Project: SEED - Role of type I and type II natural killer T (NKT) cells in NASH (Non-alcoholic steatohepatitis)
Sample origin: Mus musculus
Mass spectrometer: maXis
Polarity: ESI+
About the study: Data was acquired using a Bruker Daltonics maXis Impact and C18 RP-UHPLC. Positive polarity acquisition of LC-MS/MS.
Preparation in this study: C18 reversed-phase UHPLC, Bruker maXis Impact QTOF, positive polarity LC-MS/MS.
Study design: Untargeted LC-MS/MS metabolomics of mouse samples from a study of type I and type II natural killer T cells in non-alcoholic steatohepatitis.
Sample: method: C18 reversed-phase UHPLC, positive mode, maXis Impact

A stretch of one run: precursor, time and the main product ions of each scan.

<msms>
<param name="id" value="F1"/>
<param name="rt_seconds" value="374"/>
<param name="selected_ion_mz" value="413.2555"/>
<mz_array>147.1106 334.8494 335.1833 350.8626 352.8628 368.8667 370.8729 397.3000 411.2408 413.2555</mz_array>
<intensity_array>4 3 4 5 6 5 11 7 34 100</intensity_array>
</msms>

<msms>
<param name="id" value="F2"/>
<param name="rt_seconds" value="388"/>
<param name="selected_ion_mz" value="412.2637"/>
<mz_array>107.0832 119.0822 121.0997 135.1137 147.1131 149.1293 161.1284 163.1426 175.1430 195.1331 215.1749 247.1635 261.1795 275.1938 357.2704 358.2743 395.2156 396.2199</mz_array>
<intensity_array>10 7 9 13 11 13 10 9 9 7 15 14 9 12 100 25 24 8</intensity_array>
</msms>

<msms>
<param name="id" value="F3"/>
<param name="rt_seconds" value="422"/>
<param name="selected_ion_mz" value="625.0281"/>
<mz_array>309.2723 477.9763 539.9937 558.0076 622.0154 623.0178</mz_array>
<intensity_array>3 3 11 3 100 17</intensity_array>
</msms>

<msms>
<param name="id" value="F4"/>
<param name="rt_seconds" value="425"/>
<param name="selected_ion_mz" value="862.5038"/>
<mz_array>89.0583 133.0831 177.1098 241.2103 287.1386 309.2327 309.2718 310.2751 437.2342 481.2530 525.2721 569.3033 622.0148 859.4951 859.9977 860.4990 860.9938 862.5036</mz_array>
<intensity_array>6 16 11 7 3 4 58 11 4 3 4 6 3 31 27 17 11 100</intensity_array>
</msms>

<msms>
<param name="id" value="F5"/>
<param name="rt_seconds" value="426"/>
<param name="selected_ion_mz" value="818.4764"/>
<mz_array>87.0436 89.0581 133.0837 177.1091 241.2126 269.2432 309.2715 310.2775 311.2824 325.2693 393.1930 437.2216 814.9590 815.4649 815.9712 816.4651 816.9543 818.4767</mz_array>
<intensity_array>4 9 19 9 10 4 50 12 4 3 4 6 3 27 32 21 19 100</intensity_array>
</msms>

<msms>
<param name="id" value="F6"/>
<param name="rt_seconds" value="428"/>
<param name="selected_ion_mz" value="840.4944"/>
<mz_array>89.0584 95.0829 133.0833 177.1097 241.2124 265.2465 309.2730 310.2732 325.2656 393.1923 569.3004 836.9731 837.4821 837.9880 838.1498 838.4839 838.9791 840.4879</mz_array>
<intensity_array>23 5 27 11 16 6 72 14 11 7 5 7 37 36 7 30 18 100</intensity_array>
</msms>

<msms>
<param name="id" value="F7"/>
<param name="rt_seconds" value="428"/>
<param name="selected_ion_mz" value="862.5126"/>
<mz_array>89.0578 133.0839 177.1083 241.2107 269.2396 309.2720 310.2704 325.2630 437.2243 481.2477 525.2784 622.0263 859.4864 859.9890 860.4868 860.8350 860.9879 862.5022</mz_array>
<intensity_array>8 30 7 21 7 53 14 10 6 7 6 6 30 32 19 7 15 100</intensity_array>
</msms>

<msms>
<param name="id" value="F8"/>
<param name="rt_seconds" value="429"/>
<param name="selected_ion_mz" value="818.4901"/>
<mz_array>89.0581 133.0838 155.0668 177.1095 241.1881 241.2129 242.2156 309.2743 310.2777 325.2647 569.3079 815.4681 815.7811 815.9675 816.4572 816.8069 816.9673</mz_array>
<intensity_array>18 44 17 19 11 35 11 100 27 27 11 75 15 79 48 12 27</intensity_array>
</msms>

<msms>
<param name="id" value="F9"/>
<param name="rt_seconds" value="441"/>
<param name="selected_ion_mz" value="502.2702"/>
<mz_array>397.2316 398.2321 415.2397 416.2425 433.2496 434.2069 434.2543 435.2538 451.2607 452.2643 453.2656 479.2560</mz_array>
<intensity_array>20 7 60 19 100 2 26 5 80 22 4 2</intensity_array>
</msms>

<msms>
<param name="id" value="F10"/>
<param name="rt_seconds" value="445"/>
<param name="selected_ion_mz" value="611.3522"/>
<mz_array>87.0415 89.0596 133.0823 177.1037 233.0636 269.2394 281.2366 309.2690 449.8089 523.5836 525.2677 569.2985 608.0080 608.3337 608.8537 609.2694 609.3319 611.3539</mz_array>
<intensity_array>5 7 14 4 7 9 6 18 4 5 6 4 9 13 6 4 9 100</intensity_array>
</msms>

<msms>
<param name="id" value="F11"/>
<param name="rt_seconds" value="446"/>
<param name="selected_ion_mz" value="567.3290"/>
<mz_array>133.0793 269.2407 309.2682 564.3207 565.3213 567.3268</mz_array>
<intensity_array>7 5 36 18 7 100</intensity_array>
</msms>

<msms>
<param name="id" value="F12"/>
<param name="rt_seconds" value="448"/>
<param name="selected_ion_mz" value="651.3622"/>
<mz_array>89.0574 133.0819 144.0759 177.1092 255.2290 269.2381 270.2453 281.2391 393.1915 437.2299 481.2478 525.2738 569.2887 613.3261 648.6794 649.3578 649.6931 651.3655</mz_array>
<intensity_array>18 16 6 7 6 67 11 17 6 12 11 14 10 11 8 43 42 100</intensity_array>
</msms>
